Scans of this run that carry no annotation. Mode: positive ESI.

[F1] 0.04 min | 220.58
72.9750|100%
79.0000|2%
80.1162|4%
106.9434|6%
129.1527|11%
135.1667|2%
135.8734|6%
137.1310|7%
146.1912|6%
148.0293|10%
149.0523|31%
160.9137|18%
163.1418|12%
163.9574|8%
165.1558|12%
174.1721|22%
175.0565|69%
179.0797|39%
192.0251|22%
202.0748|28%
203.1108|79%
204.1944|9%
205.0223|95%
207.1181|4%

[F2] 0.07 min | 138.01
66.9477|8%
78.9666|8%
81.8767|10%
91.1133|6%
94.0105|13%
95.0032|10%
95.9450|63%
97.0823|36%
108.9436|43%
109.9869|100%
121.1489|21%
123.1149|5%

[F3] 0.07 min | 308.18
99.0140|5%
131.1711|6%
133.0565|5%
226.1588|4%
252.0580|100%
253.2435|4%
264.1030|4%
265.2491|7%
267.2785|7%
280.2080|23%
281.3062|5%
291.1800|8%
292.2209|6%
293.0790|4%

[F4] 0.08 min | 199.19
67.0300|12%
69.0820|11%
71.9780|21%
73.8739|12%
82.9561|21%
83.9688|8%
92.9167|3%
95.1128|46%
95.9432|61%
96.8693|12%
97.9509|21%
100.0834|33%
101.0000|3%
106.9473|18%
113.0574|22%
121.9552|36%
124.1464|40%
135.9965|13%
139.0017|18%
142.1225|9%
143.0529|48%
155.0839|22%
157.0133|74%
166.8846|7%
171.0619|100%
180.9831|44%
182.0833|5%

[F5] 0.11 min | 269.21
82.9123|3%
108.0276|2%
111.0403|2%
124.0780|4%
129.0153|4%
142.0277|3%
181.0892|2%
198.1451|5%
212.0688|50%
213.1042|100%
214.0370|3%
228.1019|4%
233.1228|3%
241.0683|13%
251.1285|18%
253.1680|29%
253.9184|17%

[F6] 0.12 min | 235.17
96.9514|3%
121.0322|2%
166.0830|5%
174.7937|2%
179.1554|100%
191.1922|11%
192.8723|12%
206.9580|10%
217.0336|26%

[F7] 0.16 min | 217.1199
109.1008|2%
110.9902|5%
123.0752|7%
132.9964|6%
133.9191|3%
135.1216|7%
137.0459|8%
148.9958|11%
150.1661|5%
151.1719|2%
157.8459|5%
162.1048|7%
163.1209|10%
171.0955|13%
173.0726|8%
174.1121|19%
175.1026|100%
176.0883|72%
177.1339|35%
187.1158|3%
188.0291|9%
189.0495|39%
190.2195|54%
199.0340|17%
200.2573|22%
202.1417|18%
203.1887|4%
204.2427|3%

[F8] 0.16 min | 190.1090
106.9779|6%
107.8980|10%
109.0346|46%
109.9334|8%
110.9821|8%
121.0243|5%
121.9781|6%
123.0514|10%
124.0769|3%
134.0315|10%
136.0463|5%
137.1007|7%
144.0770|3%
144.9876|5%
145.9306|12%
147.0681|7%
147.9986|37%
149.0671|100%
150.0367|82%
159.9785|4%
161.0303|5%
162.1532|21%
163.0572|92%
168.9020|15%
170.1510|4%
172.0150|14%
173.0489|36%
175.0933|8%

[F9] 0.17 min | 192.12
59.8909|19%
96.9171|4%
98.0455|5%
108.9067|17%
109.9674|33%
110.9309|7%
111.9941|17%
122.0804|4%
122.9000|5%
124.0807|12%
124.9265|7%
133.0755|8%
135.9798|13%
136.9320|7%
138.0660|5%
146.9436|7%
148.0650|7%
148.9911|30%
150.0028|75%
150.9696|100%
152.0123|34%
162.9785|8%
164.0439|31%
164.9990|45%
170.9082|11%
173.9963|18%
174.9826|62%
177.0617|6%

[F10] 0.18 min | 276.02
135.9852|9%
165.0238|7%
192.1657|10%
202.0651|10%
204.0954|10%
205.1118|7%
215.0363|7%
216.0284|18%
216.9536|13%
218.1834|10%
220.1938|10%
229.0855|11%
230.0073|29%
231.0201|13%
232.0144|13%
232.9915|18%
234.0730|38%
234.8813|81%
244.1179|12%
246.1438|9%
247.0349|27%
248.0915|34%
248.9968|7%
252.9326|15%
255.0426|7%
257.0234|43%
258.0074|100%
259.0910|21%

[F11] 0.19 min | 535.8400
308.8376|21%
311.8484|43%
391.0789|21%
392.2386|30%
415.8012|28%
423.9768|53%
426.1179|21%
435.2418|26%
436.3183|29%
439.2384|24%
450.2001|24%
453.1466|33%
453.9724|26%
457.5062|68%
466.0009|28%
490.0070|19%
490.9933|38%
492.7849|64%
494.5125|100%
495.9946|69%
497.7183|22%
501.8618|39%
503.4254|29%
511.9376|26%
513.2930|30%
516.9850|29%
518.1543|99%
521.8016|56%

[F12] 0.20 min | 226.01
100.0364|4%
125.8671|5%
138.9623|4%
144.0104|4%
151.9605|7%
164.0564|4%
165.0560|10%
165.9957|12%
166.9992|5%
168.1693|5%
170.1463|5%
179.1827|4%
180.0249|19%
180.9975|7%
181.9918|11%
182.9952|9%
184.0528|31%
184.8900|82%
194.1105|11%
196.0950|7%
196.9834|14%
198.0341|25%
207.0991|16%
208.0402|100%
209.0164|9%
212.1027|5%
220.9360|4%
226.0099|53%

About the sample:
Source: Ircinia campana
MS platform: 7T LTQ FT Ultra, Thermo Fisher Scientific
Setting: near-shore hard bottom reef
Method: reverse phase LC, positive ESI, FT-ICR
Material: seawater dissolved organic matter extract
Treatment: exhalent seawater
Study: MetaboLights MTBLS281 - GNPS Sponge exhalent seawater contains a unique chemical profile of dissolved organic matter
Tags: Coral reef sea water
Accession: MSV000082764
